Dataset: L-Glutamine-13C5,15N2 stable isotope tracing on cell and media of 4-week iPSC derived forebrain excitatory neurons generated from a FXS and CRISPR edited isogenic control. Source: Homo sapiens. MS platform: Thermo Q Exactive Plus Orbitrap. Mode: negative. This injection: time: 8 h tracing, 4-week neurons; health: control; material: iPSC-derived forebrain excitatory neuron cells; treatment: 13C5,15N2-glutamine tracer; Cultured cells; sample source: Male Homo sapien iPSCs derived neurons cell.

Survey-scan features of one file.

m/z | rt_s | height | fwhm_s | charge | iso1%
124.014 | 565 | 1.2e5 | 17 | - | -
165.066 | 565 | 1.0e5 | 9 | - | -
175.025 | 565 | 9.9e4 | 26 | - | -
122.043 | 565 | 9.0e4 | 6 | - | -
128.071 | 568 | 9.6e4 | 91 | - | -
105.018 | 570 | 1.3e5 | 32 | - | -
140.034 | 570 | 8.9e4 | 34 | - | -
241.030 | 572 | 1.2e5 | 11 | - | -
115.002 | 573 | 2.1e5 | 20 | - | -
201.037 | 573 | 2.0e5 | 12 | - | -
163.024 | 573 | 1.7e5 | 13 | - | -
225.985 | 573 | 9.6e4 | 13 | - | -
137.027 | 575 | 2.3e5 | 12 | - | -
215.032 | 575 | 1.8e5 | 16 | - | -
359.120 | 575 | 1.5e5 | 8 | 1 | 8
136.023 | 575 | 1.0e5 | 9 | - | -
97.028 | 575 | 1.0e5 | 84 | - | -
192.088 | 575 | 9.6e4 | 22 | - | -
200.986 | 576 | 1.3e5 | 10 | - | -
221.012 | 576 | 9.5e4 | 10 | - | -
117.020 | 578 | 3.9e5 | 12 | - | -
135.030 | 578 | 2.6e5 | 13 | - | -
143.035 | 578 | 2.1e5 | 19 | - | -
165.018 | 578 | 1.4e5 | 32 | - | -
119.035 | 578 | 1.3e5 | 13 | - | -
108.032 | 578 | 1.2e5 | 19 | - | -
198.004 | 578 | 1.2e5 | 9 | - | -
106.048 | 578 | 1.1e5 | 9 | - | -
106.043 | 578 | 1.1e5 | 17 | - | -
168.077 | 578 | 9.8e4 | 22 | - | -
106.043 | 578 | 9.6e4 | 20 | - | -
216.052 | 578 | 9.2e4 | 17 | - | -
401.070 | 579 | 3.7e5 | 10 | 1 | 14
121.003 | 579 | 9.6e4 | 7 | - | -
347.023 | 580 | 2.1e5 | 16 | - | -
140.965 | 580 | 1.2e5 | 27 | - | -
369.005 | 580 | 1.0e5 | 16 | - | -
173.007 | 582 | 2.3e5 | 19 | - | -
265.050 | 582 | 1.9e5 | 17 | 1 | 5
180.957 | 582 | 1.6e5 | 65 | - | -
228.932 | 582 | 1.6e5 | 14 | - | -
117.019 | 583 | 4.1e5 | 6 | - | -
201.089 | 583 | 1.6e5 | 58 | - | -
194.056 | 583 | 1.3e5 | 16 | - | -
109.003 | 583 | 1.2e5 | 17 | - | -
119.035 | 583 | 1.2e5 | 6 | - | -
174.030 | 583 | 1.1e5 | 9 | - | -
139.014 | 583 | 1.1e5 | 13 | - | -
190.081 | 583 | 1.0e5 | 16 | - | -
260.115 | 583 | 9.6e4 | 4 | - | -
127.014 | 583 | 9.4e4 | 13 | - | -
179.093 | 583 | 9.0e4 | 9 | - | -
124.059 | 583 | 9.0e4 | 14 | - | -
224.058 | 583 | 8.9e4 | 4 | - | -
191.019 | 585 | 1.0e5 | 14 | - | -
154.946 | 586 | 6.9e5 | 78 | - | -
263.097 | 586 | 2.8e5 | 16 | - | -
162.959 | 586 | 2.8e5 | 66 | - | -
122.966 | 586 | 1.0e5 | 32 | - | -
156.942 | 586 | 8.9e4 | 32 | - | -
135.029 | 589 | 3.4e5 | 17 | - | -
251.097 | 591 | 1.0e5 | 16 | - | -
281.108 | 592 | 7.3e5 | 15 | 1 | 22
144.066 | 593 | 9.5e4 | 27 | - | -
101.023 | 595 | 7.8e5 | 286 | - | -
357.139 | 595 | 4.0e5 | 12 | 1 | 15
173.104 | 595 | 1.5e5 | 17 | - | -
671.323 | 595 | 1.1e5 | 9 | 1 | 30
215.115 | 596 | 7.8e5 | 13 | 1 | 11
243.100 | 596 | 3.3e5 | 6 | 1 | 4
257.116 | 596 | 2.2e5 | 5 | - | -
267.100 | 596 | 1.8e5 | 10 | 1 | 5
227.104 | 596 | 1.6e5 | 6 | - | -
195.067 | 596 | 1.5e5 | 9 | - | -
245.125 | 596 | 1.5e5 | 15 | 1 | 6
119.043 | 596 | 1.4e5 | 27 | - | -
197.057 | 596 | 1.3e5 | 32 | - | -
239.069 | 596 | 1.3e5 | 3 | - | -
357.127 | 596 | 1.2e5 | 10 | - | -
141.019 | 596 | 1.2e5 | 35 | - | -
187.081 | 596 | 1.2e5 | 17 | - | -
229.073 | 596 | 1.2e5 | 7 | - | -
253.121 | 596 | 1.1e5 | 4 | - | -
123.066 | 596 | 1.1e5 | 32 | - | -
296.127 | 596 | 1.0e5 | 3 | - | -
242.068 | 596 | 1.0e5 | 6 | - | -
294.111 | 596 | 9.9e4 | 16 | - | -
199.098 | 596 | 9.9e4 | 19 | - | -
167.045 | 596 | 9.6e4 | 20 | - | -
285.111 | 596 | 9.6e4 | 6 | - | -
279.100 | 596 | 8.9e4 | 10 | - | -
293.136 | 598 | 2.1e5 | 14 | - | -
643.317 | 598 | 2.0e5 | 10 | 1 | 31
291.168 | 598 | 1.9e5 | 10 | - | -
188.111 | 598 | 1.6e5 | 13 | - | -
187.073 | 598 | 1.6e5 | 30 | - | -
107.060 | 598 | 1.1e5 | 36 | - | -
149.071 | 598 | 1.0e5 | 50 | - | -
165.066 | 598 | 9.5e4 | 30 | - | -
349.162 | 598 | 1.1e5 | 13 | 1 | 17
135.030 | 599 | 2.1e5 | 6 | - | -
665.299 | 599 | 1.8e5 | 10 | 1 | 27
106.048 | 599 | 1.3e5 | 26 | - | -
263.161 | 601 | 5.9e5 | 11 | 1 | 16
329.133 | 601 | 4.9e5 | 14 | 1 | 16
309.156 | 601 | 1.7e5 | 11 | - | -
167.118 | 601 | 1.6e5 | 11 | - | -
481.117 | 601 | 1.5e5 | 9 | 1 | 14
649.268 | 601 | 1.0e5 | 14 | 1 | 25
125.107 | 601 | 1.0e5 | 13 | - | -
615.310 | 601 | 5.8e5 | 9 | 1 | 27
637.293 | 601 | 2.6e5 | 10 | 1 | 23
291.094 | 601 | 1.1e5 | 16 | - | -
217.119 | 603 | 4.3e5 | 14 | - | -
126.055 | 603 | 2.4e5 | 27 | - | -
370.147 | 605 | 1.3e5 | 13 | - | -
84.019 | 608 | 1.2e5 | 22 | - | -
117.020 | 611 | 3.2e5 | 13 | - | -
425.081 | 611 | 1.3e5 | 12 | 1 | 15
131.043 | 612 | 1.1e5 | 25 | - | -
136.014 | 612 | 1.0e5 | 40 | - | -
119.035 | 612 | 1.0e5 | 7 | - | -
199.969 | 614 | 3.0e5 | 13 | - | -
156.066 | 614 | 9.4e4 | 108 | - | -
76.987 | 615 | 1.6e5 | 13 | - | -
462.116 | 615 | 1.1e5 | 10 | 1 | 18
215.068 | 615 | 1.1e5 | 17 | - | -
119.035 | 615 | 9.8e4 | 7 | - | -
195.067 | 615 | 9.2e4 | 12 | - | -
122.054 | 615 | 9.0e4 | 25 | - | -
219.562 | 616 | 4.2e5 | 13 | 2 | 23
117.020 | 618 | 3.0e5 | 4 | - | -
143.035 | 618 | 2.1e5 | 35 | - | -
176.065 | 618 | 1.2e5 | 37 | - | -
125.071 | 618 | 1.0e5 | 35 | - | -
197.058 | 618 | 1.0e5 | 25 | - | -
215.057 | 618 | 1.0e5 | 27 | - | -
214.109 | 618 | 9.9e4 | 20 | - | -
123.066 | 618 | 9.8e4 | 25 | - | -
131.060 | 618 | 9.7e4 | 19 | - | -
174.030 | 618 | 9.2e4 | 14 | - | -
141.019 | 618 | 9.2e4 | 20 | - | -
474.195 | 618 | 9.0e4 | 27 | - | -
122.966 | 619 | 1.2e5 | 33 | - | -
144.066 | 619 | 9.1e4 | 45 | - | -
78.958 | 621 | 1.3e5 | 109 | - | -
411.199 | 621 | 1.0e5 | 23 | 1 | 11
80.010 | 621 | 9.6e4 | 43 | - | -
96.968 | 622 | 2.5e5 | 49 | - | -
180.957 | 622 | 1.9e5 | 26 | - | -
228.932 | 622 | 1.3e5 | 28 | - | -
140.965 | 622 | 9.6e4 | 36 | - | -
232.925 | 622 | 2.2e5 | 29 | - | -
162.959 | 624 | 2.9e5 | 32 | - | -
321.167 | 624 | 9.3e4 | 23 | - | -
116.927 | 631 | 9.1e4 | 28 | - | -
117.020 | 632 | 2.3e5 | 14 | - | -
115.014 | 632 | 1.1e5 | 14 | - | -
348.917 | 634 | 9.9e4 | 10 | 1 | 7
289.949 | 634 | 1.7e5 | 10 | 1 | 27
287.954 | 635 | 3.9e5 | 10 | - | -
110.969 | 635 | 2.4e5 | 10 | - | -
128.967 | 635 | 1.2e5 | 10 | - | -
262.953 | 635 | 1.1e5 | 9 | - | -
200.965 | 637 | 2.6e5 | 9 | - | -
209.976 | 637 | 2.4e5 | 10 | - | -
150.962 | 637 | 1.2e5 | 10 | - | -
290.947 | 637 | 1.2e5 | 9 | - | -
117.020 | 638 | 2.7e5 | 6 | - | -
270.939 | 638 | 2.2e5 | 12 | - | -
366.927 | 638 | 2.0e5 | 12 | - | -
198.954 | 638 | 1.3e5 | 10 | - | -
138.987 | 638 | 9.7e4 | 12 | - | -
84.019 | 640 | 1.3e5 | 13 | - | -
143.035 | 640 | 1.2e5 | 12 | - | -
390.982 | 641 | 5.1e5 | 3 | 1 | 9
312.008 | 641 | 2.6e5 | 25 | - | -
389.986 | 641 | 1.2e5 | 3 | - | -
208.937 | 641 | 1.0e5 | 7 | - | -
118.941 | 642 | 7.1e5 | 19 | - | -
209.030 | 642 | 6.7e5 | 20 | - | -
136.939 | 642 | 1.7e5 | 16 | - | -
118.997 | 642 | 1.5e5 | 22 | - | -
146.024 | 644 | 1.2e5 | 160 | - | -
117.020 | 645 | 2.7e5 | 4 | - | -
143.035 | 645 | 1.3e5 | 7 | - | -
121.059 | 645 | 1.1e5 | 23 | - | -
215.057 | 645 | 9.9e4 | 29 | - | -
141.020 | 645 | 9.2e4 | 7 | - | -
196.923 | 647 | 7.6e5 | 9 | - | -
97.958 | 647 | 3.4e5 | 10 | - | -
314.865 | 647 | 2.3e5 | 9 | 1 | 18
218.905 | 647 | 1.9e5 | 12 | - | -
176.916 | 647 | 1.7e5 | 9 | - | -
196.931 | 647 | 1.5e5 | 6 | - | -
79.956 | 647 | 1.2e5 | 10 | - | -
195.926 | 647 | 1.2e5 | 6 | - | -
206.068 | 647 | 1.1e5 | 16 | - | -
181.051 | 647 | 1.1e5 | 16 | - | -
314.877 | 647 | 1.0e5 | 7 | - | -
434.814 | 647 | 1.0e5 | 9 | 1 | 12
254.894 | 647 | 9.4e4 | 6 | - | -
336.859 | 648 | 4.9e5 | 9 | - | -
176.932 | 648 | 1.5e5 | 19 | - | -
239.106 | 648 | 1.4e5 | 12 | - | -
232.883 | 648 | 1.3e5 | 12 | - | -
175.936 | 648 | 1.1e5 | 9 | - | -
238.879 | 648 | 1.1e5 | 14 | - | -
138.019 | 648 | 8.9e4 | 91 | - | -
456.809 | 649 | 1.7e5 | 9 | - | -
238.891 | 650 | 1.5e5 | 14 | - | -
173.008 | 650 | 1.3e5 | 25 | - | -
215.009 | 650 | 1.0e5 | 98 | - | -
76.003 | 651 | 3.1e5 | 10 | - | -
84.019 | 651 | 2.2e5 | 10 | - | -
76.987 | 651 | 2.0e5 | 9 | - | -
143.035 | 651 | 2.0e5 | 10 | - | -
131.043 | 651 | 1.5e5 | 19 | - | -
84.027 | 651 | 1.4e5 | 32 | - | -
164.057 | 651 | 1.3e5 | 12 | - | -
109.003 | 651 | 1.3e5 | 10 | - | -
108.032 | 651 | 1.3e5 | 52 | - | -
123.038 | 651 | 1.2e5 | 25 | - | -
186.042 | 651 | 1.2e5 | 14 | - | -
168.077 | 651 | 1.1e5 | 26 | - | -
134.054 | 651 | 1.1e5 | 14 | - | -
107.060 | 651 | 1.1e5 | 12 | - | -
149.071 | 651 | 1.1e5 | 32 | - | -
170.072 | 651 | 1.0e5 | 13 | - | -
194.057 | 651 | 1.0e5 | 12 | - | -
187.081 | 651 | 1.0e5 | 16 | - | -
252.915 | 653 | 6.0e5 | 6 | - | -
158.934 | 653 | 2.6e5 | 10 | - | -
270.926 | 653 | 2.2e5 | 4 | - | -
390.982 | 653 | 2.0e5 | 4 | - | -
129.018 | 653 | 1.6e5 | 33 | - | -
111.008 | 653 | 1.4e5 | 25 | - | -
348.903 | 653 | 1.1e5 | 5 | - | -
260.874 | 653 | 1.0e5 | 17 | - | -
427.101 | 653 | 9.2e4 | 9 | 1 | 10
224.906 | 653 | 9.0e4 | 10 | - | -
311.169 | 654 | 3.0e5 | 65 | 1 | 16
325.185 | 654 | 2.9e5 | 43 | - | -
406.903 | 654 | 1.6e5 | 6 | 1 | 13
265.148 | 654 | 1.3e5 | 12 | 1 | 7
297.153 | 654 | 1.1e5 | 49 | 1 | 9
339.200 | 654 | 9.9e4 | 43 | 1 | 15
170.996 | 656 | 1.7e5 | 51 | - | -
208.934 | 656 | 1.2e5 | 6 | - | -
118.050 | 656 | 9.8e4 | 70 | - | -
152.072 | 657 | 1.1e5 | 67 | - | -
213.186 | 658 | 9.2e4 | 134 | - | -
239.101 | 660 | 1.8e5 | 19 | - | -
217.119 | 661 | 1.2e5 | 19 | - | -
173.957 | 664 | 2.0e5 | 97 | - | -
117.020 | 666 | 2.6e5 | 9 | - | -
96.968 | 666 | 2.5e5 | 215 | - | -
232.925 | 666 | 2.2e5 | 192 | - | -
106.043 | 666 | 9.1e4 | 6 | - | -
121.059 | 666 | 9.0e4 | 6 | - | -
214.109 | 666 | 8.9e4 | 30 | - | -
121.003 | 666 | 8.9e4 | 15 | - | -
174.954 | 667 | 1.4e5 | 97 | - | -
76.987 | 669 | 1.4e5 | 13 | - | -
119.035 | 669 | 1.0e5 | 7 | - | -
139.014 | 669 | 9.0e4 | 19 | - | -
220.084 | 674 | 1.3e5 | 13 | - | -
221.068 | 674 | 9.6e4 | 15 | - | -
117.020 | 676 | 3.1e5 | 6 | - | -
188.082 | 677 | 9.3e4 | 36 | - | -
187.081 | 677 | 9.2e4 | 22 | - | -
109.003 | 677 | 8.9e4 | 19 | - | -
119.043 | 679 | 1.1e5 | 58 | - | -
217.084 | 679 | 9.5e4 | 23 | - | -
181.051 | 682 | 9.5e4 | 26 | - | -
117.020 | 683 | 3.3e5 | 7 | - | -
163.051 | 683 | 1.1e5 | 41 | - | -
146.046 | 685 | 1.4e5 | 26 | - | -
115.014 | 685 | 1.4e5 | 23 | - | -
206.068 | 685 | 1.1e5 | 26 | - | -
164.065 | 685 | 1.1e5 | 15 | - | -
187.073 | 685 | 1.0e5 | 65 | - | -
182.056 | 685 | 1.0e5 | 25 | - | -
123.038 | 685 | 1.0e5 | 25 | - | -
119.035 | 685 | 1.0e5 | 13 | - | -
197.058 | 685 | 9.5e4 | 25 | - | -
74.992 | 686 | 2.4e5 | 41 | - | -
117.020 | 690 | 3.9e5 | 7 | - | -
131.081 | 690 | 1.7e5 | 19 | - | -
122.966 | 690 | 1.5e5 | 94 | - | -
109.003 | 690 | 1.4e5 | 6 | - | -
139.014 | 690 | 1.3e5 | 7 | - | -
164.057 | 692 | 9.5e4 | 36 | - | -
101.034 | 692 | 9.2e4 | 49 | - | -
123.044 | 695 | 1.2e5 | 106 | - | -
97.028 | 695 | 9.1e4 | 6 | - | -
194.939 | 696 | 9.0e4 | 7 | - | -
117.020 | 700 | 5.0e5 | 12 | - | -
132.039 | 700 | 2.1e5 | 49 | - | -
181.051 | 700 | 1.5e5 | 13 | - | -
188.046 | 700 | 1.2e5 | 10 | - | -
179.093 | 700 | 1.1e5 | 29 | - | -
165.066 | 700 | 9.7e4 | 10 | - | -
204.077 | 700 | 9.6e4 | 7 | - | -
160.062 | 702 | 3.9e5 | 43 | - | -
104.024 | 702 | 2.8e5 | 43 | - | -
236.870 | 702 | 2.5e5 | 30 | - | -
174.041 | 702 | 1.6e5 | 62 | - | -
149.082 | 702 | 1.4e5 | 61 | - | -
140.965 | 702 | 1.4e5 | 90 | - | -
149.071 | 702 | 1.4e5 | 63 | - | -
164.057 | 702 | 1.4e5 | 42 | - | -
186.041 | 702 | 1.2e5 | 48 | - | -
72.992 | 702 | 1.1e5 | 20 | - | -
127.014 | 702 | 1.1e5 | 14 | - | -
121.003 | 702 | 1.0e5 | 10 | - | -
163.069 | 702 | 9.7e4 | 14 | - | -
112.003 | 702 | 9.6e4 | 14 | - | -
171.031 | 702 | 9.0e4 | 19 | - | -
160.070 | 703 | 1.4e5 | 48 | - | -
185.057 | 703 | 9.0e4 | 10 | - | -
242.873 | 705 | 2.3e5 | 33 | - | -
239.871 | 705 | 2.2e5 | 36 | - | -
201.089 | 705 | 2.0e5 | 61 | - | -
187.081 | 705 | 1.4e5 | 13 | - | -
136.039 | 705 | 1.1e5 | 12 | - | -
80.010 | 705 | 1.0e5 | 30 | - | -
108.038 | 706 | 4.5e5 | 63 | - | -
213.089 | 706 | 4.3e5 | 61 | - | -
237.089 | 706 | 3.2e5 | 11 | - | -
185.046 | 706 | 2.9e5 | 61 | - | -
119.035 | 706 | 1.8e5 | 29 | - | -
178.073 | 706 | 1.6e5 | 30 | - | -
158.054 | 706 | 1.5e5 | 10 | - | -
123.066 | 706 | 1.3e5 | 45 | - | -
126.019 | 706 | 1.2e5 | 14 | - | -
209.068 | 706 | 1.2e5 | 4 | - | -
188.065 | 706 | 1.2e5 | 10 | - | -
175.025 | 706 | 1.1e5 | 10 | - | -
204.052 | 706 | 1.1e5 | 9 | - | -
318.849 | 706 | 1.1e5 | 19 | - | -
162.893 | 706 | 1.1e5 | 28 | - | -
122.054 | 706 | 1.0e5 | 12 | - | -
195.051 | 706 | 9.6e4 | 68 | - | -
260.079 | 706 | 9.0e4 | 4 | - | -
238.870 | 708 | 4.7e5 | 32 | - | -
180.957 | 708 | 2.4e5 | 87 | - | -
228.932 | 708 | 1.8e5 | 85 | - | -
246.930 | 708 | 1.3e5 | 77 | - | -
240.871 | 708 | 5.5e5 | 38 | - | -
237.871 | 709 | 4.2e5 | 32 | - | -
234.872 | 709 | 3.6e5 | 36 | - | -
121.029 | 712 | 4.1e5 | 184 | - | -
134.046 | 712 | 3.8e5 | 62 | - | -
180.077 | 713 | 2.8e5 | 66 | - | -
144.019 | 713 | 1.8e5 | 33 | - | -
269.116 | 713 | 1.6e5 | 34 | 1 | 8
251.105 | 713 | 1.6e5 | 20 | - | -
129.030 | 713 | 1.1e5 | 14 | - | -
99.055 | 713 | 1.1e5 | 26 | - | -
106.044 | 713 | 1.0e5 | 7 | - | -
197.046 | 713 | 9.7e4 | 6 | - | -
162.959 | 715 | 4.0e5 | 94 | - | -
174.030 | 715 | 1.2e5 | 36 | - | -
123.044 | 715 | 9.8e4 | 12 | - | -
162.041 | 715 | 9.5e4 | 13 | - | -
109.003 | 716 | 1.6e5 | 23 | - | -
101.034 | 716 | 9.1e4 | 71 | - | -
154.086 | 718 | 9.2e4 | 99 | - | -
115.029 | 719 | 2.7e5 | 62 | - | -
148.062 | 719 | 2.6e5 | 36 | - | -
197.058 | 719 | 1.3e5 | 30 | - | -
151.070 | 719 | 1.2e5 | 36 | - | -
129.045 | 719 | 1.1e5 | 20 | - | -
216.052 | 719 | 1.1e5 | 20 | - | -
199.098 | 719 | 9.6e4 | 25 | - | -
133.040 | 721 | 8.2e5 | 61 | - | -
173.083 | 721 | 8.1e5 | 65 | - | -
164.046 | 721 | 7.7e5 | 61 | - | -
214.073 | 721 | 7.6e5 | 61 | - | -
190.073 | 721 | 7.1e5 | 61 | - | -
201.078 | 721 | 7.0e5 | 61 | - | -
152.046 | 721 | 6.6e5 | 61 | - | -
184.062 | 721 | 6.1e5 | 62 | - | -
188.057 | 721 | 6.1e5 | 61 | - | -
138.030 | 721 | 5.8e5 | 61 | - | -
210.078 | 721 | 5.7e5 | 62 | - | -
117.020 | 721 | 5.2e5 | 16 | - | -
178.061 | 721 | 5.2e5 | 61 | - | -
205.073 | 721 | 4.6e5 | 36 | - | -
135.030 | 721 | 4.5e5 | 49 | - | -
174.078 | 721 | 4.4e5 | 62 | - | -
200.094 | 721 | 4.3e5 | 63 | - | -
203.093 | 721 | 4.1e5 | 61 | - | -
159.030 | 721 | 4.1e5 | 45 | - | -
212.094 | 721 | 3.9e5 | 32 | - | -
158.035 | 721 | 3.5e5 | 33 | - | -
151.062 | 721 | 3.5e5 | 32 | - | -
142.040 | 721 | 3.4e5 | 49 | - | -
164.082 | 721 | 3.4e5 | 61 | - | -
